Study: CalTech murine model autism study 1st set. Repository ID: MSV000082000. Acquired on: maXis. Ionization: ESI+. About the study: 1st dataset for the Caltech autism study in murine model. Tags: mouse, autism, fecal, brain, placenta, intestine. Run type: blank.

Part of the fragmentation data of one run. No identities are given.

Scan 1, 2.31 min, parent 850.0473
808.0060,100
850.0493,73
675.9636,21
543.9556,18
471.9567,17
808.9897,16
615.8274,13
284.2125,11
431.9616,11
729.7104,11
317.9330,11
548.7441,11
573.9169,11
666.7709,10

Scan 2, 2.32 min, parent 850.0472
808.0027,100
850.0460,74
809.0044,46
675.9958,31
807.9431,17
661.2105,16
563.9628,15
245.9459,12
668.7769,12
175.0327,11
247.9282,11
622.8810,11
299.9258,11
363.9918,11

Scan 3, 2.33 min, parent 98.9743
98.9735,100
97.9672,3

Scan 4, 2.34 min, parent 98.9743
98.9743,100
86.2010,3

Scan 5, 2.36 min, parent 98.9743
98.9742,100
98.9500,2

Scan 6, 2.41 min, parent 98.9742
98.9740,100
97.9963,2
97.9616,2

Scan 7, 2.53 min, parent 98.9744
98.9748,100
99.0894,1

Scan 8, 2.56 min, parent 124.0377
124.0377,100
84.9584,8

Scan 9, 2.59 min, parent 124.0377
124.0379,100
80.0494,11
84.9610,10

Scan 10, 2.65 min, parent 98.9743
98.9736,100
98.9501,2

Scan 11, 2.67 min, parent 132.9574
132.9571,100
117.9972,11
114.9402,10
87.0766,10
82.9758,6

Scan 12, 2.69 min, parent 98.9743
98.9743,100
98.9525,4
97.9907,3
98.0513,2
97.9681,1

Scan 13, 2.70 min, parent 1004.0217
943.9925,100
944.9918,30
375.3051,11
922.0169,10
318.1318,9
787.5901,9
945.9867,8
810.3311,8
812.7377,7
476.0466,7
852.7696,6
354.8897,6
909.0641,6
910.7672,6

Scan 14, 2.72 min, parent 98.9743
98.9744,100

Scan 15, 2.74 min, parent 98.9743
98.9752,100
97.9846,2
97.9663,1

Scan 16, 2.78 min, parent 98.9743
98.9744,100

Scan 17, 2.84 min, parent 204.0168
98.9745,100
177.0106,37
158.9954,32
176.9872,23
158.9704,22
134.9957,18
181.0296,17
116.9840,15
132.9585,15
102.9669,15
141.8698,14
143.9937,14
145.0305,12
162.9767,12

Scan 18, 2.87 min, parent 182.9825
159.9674,100
141.9569,47
97.9697,30
143.0092,16
161.0368,11
116.9536,9
156.9783,9
140.9668,8
133.9766,7
142.9937,7
163.9757,6
142.9610,6
97.9518,6
119.0211,5

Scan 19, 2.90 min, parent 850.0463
807.9998,100
850.0413,20
809.0009,18
561.9995,9
391.0084,9
285.8880,9
413.9561,9
125.0385,8
516.9725,8
614.8607,8
451.9507,7
248.9135,7
796.5590,7
702.8246,7

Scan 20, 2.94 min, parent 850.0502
807.9996,100
850.0432,42
808.9989,14
675.9625,11
655.9703,9
490.7159,9
316.9234,8
348.9351,7
225.9300,7
810.0060,7
534.8181,7
570.2593,7
594.8970,7
173.9903,6

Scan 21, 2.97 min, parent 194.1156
194.1161,100
135.0425,32
153.9790,15
174.9640,10
132.9568,9
144.9531,7
171.9889,6
177.0111,5
130.9651,5
149.0587,5
157.0052,5
133.9532,5
151.0084,5
180.0081,5

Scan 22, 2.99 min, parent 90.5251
87.0038,100
88.0229,32
77.9982,20
79.0186,14

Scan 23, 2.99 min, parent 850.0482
808.0029,100
850.0540,40
809.0023,26
328.9560,14
807.9003,12
503.3925,12
654.8803,12
343.3406,11
357.1248,11
510.8266,10
594.8005,9
227.9271,9
245.9875,9
628.8213,9

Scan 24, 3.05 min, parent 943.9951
943.9931,100
941.4866,14
560.0114,10
498.4904,9
817.3348,8
922.0195,8
775.7786,7
366.1356,7
609.0300,7
770.0560,6
862.9844,6
522.9821,6
444.3093,5
650.9506,5

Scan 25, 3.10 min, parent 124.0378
124.0392,100
113.9636,31
100.9452,12
80.0501,9
96.0460,7
102.9665,7
99.9430,5
101.0063,5

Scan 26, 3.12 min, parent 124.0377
124.0369,100
113.9606,13
112.0202,8
81.9405,6
115.9633,4
80.0489,4
111.0015,4

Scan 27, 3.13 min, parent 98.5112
77.9977,100
78.0096,63
96.0092,63
87.0036,59

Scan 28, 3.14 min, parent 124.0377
124.0372,100
113.9642,18
99.9448,5
114.9594,5
90.9481,4

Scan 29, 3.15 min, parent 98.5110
87.0037,100
96.9952,45
95.0290,41
96.0092,28

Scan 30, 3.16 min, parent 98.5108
87.0027,100
77.9965,96
95.0313,35
88.0051,34

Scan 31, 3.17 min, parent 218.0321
98.9742,100
177.0049,73
195.0172,62
116.9865,37
158.9897,29
151.9949,27
158.0089,17
99.9737,15
176.0711,14
176.9346,14
115.0370,14
131.9735,14
193.9449,14
148.9536,13

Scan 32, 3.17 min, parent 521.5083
498.4941,100
498.9887,33
510.0051,18
507.4936,14
295.0093,11
498.6810,11
499.4777,11
329.0272,11
335.8885,11
175.9901,10
442.9986,10
321.9365,9
489.4920,9
499.1692,9

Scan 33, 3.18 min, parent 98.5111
77.9992,100
87.0033,65
96.0061,64
80.0508,37

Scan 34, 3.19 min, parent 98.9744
98.9750,100
87.0036,9
90.9860,5
77.9993,4
96.0072,4

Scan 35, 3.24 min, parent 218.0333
98.9748,100
177.0081,96
158.9949,62
156.9631,39
155.9709,36
116.9700,34
177.9296,32
134.9908,30
172.9461,30
132.9491,29
176.0258,29
150.9540,28
159.0885,27
200.0174,24

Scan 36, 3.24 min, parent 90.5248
87.0031,100
77.9975,33
79.0172,9
88.0217,8
82.9989,5
88.0048,4
87.9786,3

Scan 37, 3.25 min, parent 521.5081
498.4971,100
507.4991,47
499.0086,18
509.9967,13
96.0145,12
395.4702,12
378.4639,12
507.0911,11
374.2399,11
395.9275,11
431.9823,11
495.8608,11
379.8550,10
499.5039,10

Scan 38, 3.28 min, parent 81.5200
79.0184,100
76.5126,32
78.9965,25
79.1602,11

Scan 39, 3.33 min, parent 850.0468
808.0042,100
675.9725,20
809.0179,13
453.2480,13
774.9360,13
440.8788,11
807.9517,10
696.9704,10
410.8472,9
170.0790,9
245.9365,8
512.9018,8
732.4091,8
466.1263,8

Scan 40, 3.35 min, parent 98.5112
87.0045,100
88.0066,59
90.9457,24

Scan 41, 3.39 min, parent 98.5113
87.0029,100
96.0103,41
79.0200,28

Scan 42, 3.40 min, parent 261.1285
261.1313,100
98.9757,34
195.0205,33
177.0061,20
218.9424,19
195.9364,9
242.1597,9
98.9503,8
176.0236,8
219.0141,8
213.9678,8
218.0196,8
116.9873,7
159.0002,7

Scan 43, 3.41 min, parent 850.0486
807.9967,100
850.0430,70
809.0044,52
547.9926,15
431.9496,14
792.7663,14
701.6862,13
336.9857,12
337.0191,12
256.0029,11
630.8064,11
807.8726,11
354.9925,10
526.3541,10

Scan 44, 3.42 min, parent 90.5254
87.0029,100
77.9983,53
82.9968,16
88.0219,9
86.9765,6

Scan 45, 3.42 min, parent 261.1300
261.1324,100
158.9995,23
177.0074,15
195.0179,14
98.9719,14
158.0134,14
116.9843,11
200.0358,10
188.0418,8
200.0922,8
149.0150,6
157.9820,5
160.0006,5
197.0020,5

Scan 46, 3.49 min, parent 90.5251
87.0028,100
77.9984,44
82.9961,35
79.0166,17
88.0214,10
77.9459,10
82.0123,9

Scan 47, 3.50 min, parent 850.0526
807.9955,100
808.9979,21
675.9913,16
543.9650,16
722.3815,11
492.7193,9
276.9660,9
391.8562,9
848.2266,9
324.1229,9
808.9343,9
442.9511,9
638.8758,8
706.0030,8

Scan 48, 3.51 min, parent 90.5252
87.0029,100
77.9989,12
82.9962,12
88.0229,8
79.0081,6

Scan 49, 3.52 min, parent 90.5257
87.0036,100
77.9980,16
82.9980,11
88.0236,7

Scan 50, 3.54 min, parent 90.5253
87.0032,100
77.9981,35
82.9950,14
86.0160,8
87.9930,7
79.0172,6

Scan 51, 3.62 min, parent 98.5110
77.9981,100
87.0048,99
90.9452,15

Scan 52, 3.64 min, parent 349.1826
349.1815,100
224.0711,21
346.9506,15
326.8970,13
185.0887,13
289.0442,13
290.9210,12
220.9484,11
120.0800,11
136.0758,11
127.0672,10
174.9762,10
306.8644,10
233.8745,10

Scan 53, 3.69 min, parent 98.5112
87.0002,100
78.0004,91
90.9468,73
77.9851,68
77.0011,61
81.9956,55

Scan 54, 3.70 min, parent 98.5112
87.0047,100
86.9972,85

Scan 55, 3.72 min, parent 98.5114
77.9983,100
87.0061,77
86.0070,54
96.0102,51

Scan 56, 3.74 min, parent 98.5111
87.0024,100
77.9973,33
96.0120,26
77.0005,14
86.0058,13

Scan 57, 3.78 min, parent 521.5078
498.4951,100
507.4977,96
499.0049,49
254.1260,13
363.1017,12
489.9872,12
441.8134,12
233.9837,11
516.9998,11
395.4673,10
485.3313,10
307.9771,10
431.8406,10
500.4919,10

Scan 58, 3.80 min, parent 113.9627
113.9616,100
90.9477,25
100.9421,21
96.0196,11
100.9220,10

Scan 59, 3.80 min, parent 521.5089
498.4931,100
507.4958,47
451.4982,17
498.9990,16
499.4861,15
510.0054,12
418.9435,11
483.8304,11
364.9531,9
386.4545,9
342.9889,9
321.9745,8
385.9448,8
399.0795,8

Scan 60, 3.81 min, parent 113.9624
113.9632,100
90.9503,12
102.0125,10
89.9987,9
108.9527,5

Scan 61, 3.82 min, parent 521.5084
498.4959,100
507.4969,66
498.9897,26
510.0027,22
350.1237,17
321.9265,17
220.9154,16
456.4506,14
461.9325,14
498.3165,13
442.4805,13
489.5065,12
412.8731,12
444.9829,12

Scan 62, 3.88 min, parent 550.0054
526.9919,100
527.4935,24
531.4966,23
526.5148,19
510.5043,16
133.9704,14
115.9567,12
540.5010,9
319.9381,9
228.9408,8
539.6161,8
433.9412,8
412.4561,8
536.9990,8

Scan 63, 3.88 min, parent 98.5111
87.0045,100
96.9972,56

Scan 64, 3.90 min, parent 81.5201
79.0175,100
76.5127,29
75.0096,17

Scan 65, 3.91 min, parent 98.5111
98.5109,100
96.5311,60
87.5245,57
97.0057,52
87.0027,40
79.5136,34

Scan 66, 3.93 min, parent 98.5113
77.9962,100
96.0081,40
87.0038,32
90.0020,29

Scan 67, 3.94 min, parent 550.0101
526.9990,100
526.5054,34
531.5095,30
115.9580,27
448.8960,19
527.4917,19
518.0016,18
525.9288,17
526.0024,17
402.4313,14
536.9970,13
133.9667,13
433.1349,12
349.1031,12

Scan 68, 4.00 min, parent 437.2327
437.2362,100
288.9716,12
174.0521,11
283.9355,10
363.0044,10
198.9204,10
423.4130,10
239.0872,9
310.9215,9
265.2614,9
417.3671,9
120.0816,9
378.9927,9
194.9710,8

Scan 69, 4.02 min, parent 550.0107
526.9949,100
115.9578,26
531.5060,16
526.0033,15
510.5113,14
526.5071,14
528.0007,12
527.4807,11
442.4961,10
232.9389,8
117.0527,8
445.8706,8
208.9675,8
376.9779,8

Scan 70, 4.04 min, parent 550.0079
526.9901,100
527.4984,22
131.0025,17
526.5224,17
424.8865,14
529.4840,14
530.6583,14
323.2198,13
510.5009,13
470.9812,13
194.1036,12
115.9596,12
532.0175,12
422.9647,11

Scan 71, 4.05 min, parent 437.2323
437.2341,100
282.0125,12
307.7628,10
267.0597,10
368.9259,10
378.9068,10
346.9608,10
156.9442,9
372.8970,9
211.1345,9
375.0824,9
407.3323,9
412.4230,9
230.9512,8

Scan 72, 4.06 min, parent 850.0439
808.0032,100
808.9857,16
655.9625,14
675.9886,11
195.9351,10
724.8774,10
334.1442,10
444.3708,10
517.7813,10
608.6254,9
472.8964,9
613.2418,9
259.1031,9
230.9291,8

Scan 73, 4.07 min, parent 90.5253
87.0030,100
77.9990,72
88.8956,7
88.0208,5

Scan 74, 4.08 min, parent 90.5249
87.0031,100
77.9978,46
88.0228,12
79.0185,7
86.9722,6
88.0015,5
83.9910,4

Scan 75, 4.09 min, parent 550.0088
526.9907,100
531.5131,29
526.4977,28
527.4925,25
540.5115,17
520.4991,12
532.0002,11
170.0167,10
369.8184,10
438.8190,9
539.9977,9
528.0071,9
548.2462,8
185.9435,8

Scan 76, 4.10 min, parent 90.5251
87.0020,100
77.9981,25
79.0170,17
82.9972,10

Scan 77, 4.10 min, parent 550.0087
526.9910,100
531.5134,24
115.9580,18
539.5302,13
166.0292,9
527.2796,9
540.5167,9
414.4598,8
468.5344,8
465.1731,8
527.4939,8
389.9496,7
526.4014,7
159.0074,7

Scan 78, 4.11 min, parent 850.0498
808.0037,100
850.0374,47
675.9743,17
319.9236,15
809.0123,11
452.9392,10
561.3614,8
602.9705,8
680.7609,7
563.9750,7
294.8692,7
761.9012,6
767.9993,6
372.4053,5

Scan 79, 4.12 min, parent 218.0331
98.9723,100
140.9888,48
177.0068,45
140.0010,42
159.0002,42
130.9970,29
134.9612,28
135.0017,27
147.1195,27
157.9747,27
178.9647,26
155.0700,25
204.0163,25
178.0079,22

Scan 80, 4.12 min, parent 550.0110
526.9933,100
115.9584,53
531.5110,35
526.5039,25
498.4913,22
247.9341,18
426.2622,18
527.4782,17
413.9323,14
519.5017,14
496.2417,14
132.1012,13
139.0062,13
193.0271,13

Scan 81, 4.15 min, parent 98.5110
96.0083,100
77.9114,49
86.9977,35

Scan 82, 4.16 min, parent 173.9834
131.9292,100
155.9727,79
132.9551,52
132.0066,48
151.9337,31
114.0517,28
133.9240,28
149.9346,28
162.0476,25
130.0735,24
120.8977,23
130.9878,23
128.9835,21
173.9872,20

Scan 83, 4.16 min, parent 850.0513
807.9979,100
850.0411,19
809.0026,18
299.9267,8
245.9403,8
364.8124,7
583.9901,7
675.9694,7
279.9580,7
427.1542,7
543.9658,7
407.9117,6
264.0161,6
452.9579,6

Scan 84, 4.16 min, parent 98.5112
77.9974,100
96.0081,54

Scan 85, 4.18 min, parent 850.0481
807.9979,100
850.0488,44
809.0111,23
675.9908,15
386.9019,15
345.8858,14
671.1215,14
808.4384,13
348.9942,12
421.3110,12
667.6780,12
569.0736,11
308.0859,11
489.8998,11

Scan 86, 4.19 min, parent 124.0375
124.0380,100
113.9660,13
80.0509,5
83.0590,5
109.9460,4
121.0312,4
101.0073,4
115.9445,3

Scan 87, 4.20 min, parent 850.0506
808.0016,100
850.0542,35
808.9929,30
485.7665,21
675.9800,16
191.9533,15
616.8906,15
639.2763,15
181.0271,15
622.9143,15
675.9030,14
352.9334,14
685.9946,14
748.3860,14

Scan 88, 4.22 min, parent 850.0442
808.0034,100
850.0452,33
809.0461,21
675.9722,15
681.0815,14
809.0011,14
664.8087,13
245.9432,12
765.4759,12
539.8504,12
636.0694,12
391.9443,11
569.9184,11
306.0153,11

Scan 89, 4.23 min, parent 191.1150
191.1154,100
120.0588,12
131.9321,12
126.0341,10
82.8872,8
167.0378,8
174.0774,8
146.0160,8
159.9770,8
104.9914,8
131.0035,7
164.1082,7
150.9249,6
162.9902,6

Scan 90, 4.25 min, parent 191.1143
191.1143,100
168.0063,18
159.0658,16
168.9812,14
149.0105,12
187.1210,11
130.9899,10
149.9645,10
173.9217,7
110.0058,5

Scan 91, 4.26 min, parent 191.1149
191.1146,100
163.1168,14
179.2007,13
150.9721,11
182.1134,11
165.0099,10
146.9863,10
158.9696,10
85.1018,9
164.0880,9
168.9377,9
139.0053,8
164.1087,8
121.9688,7
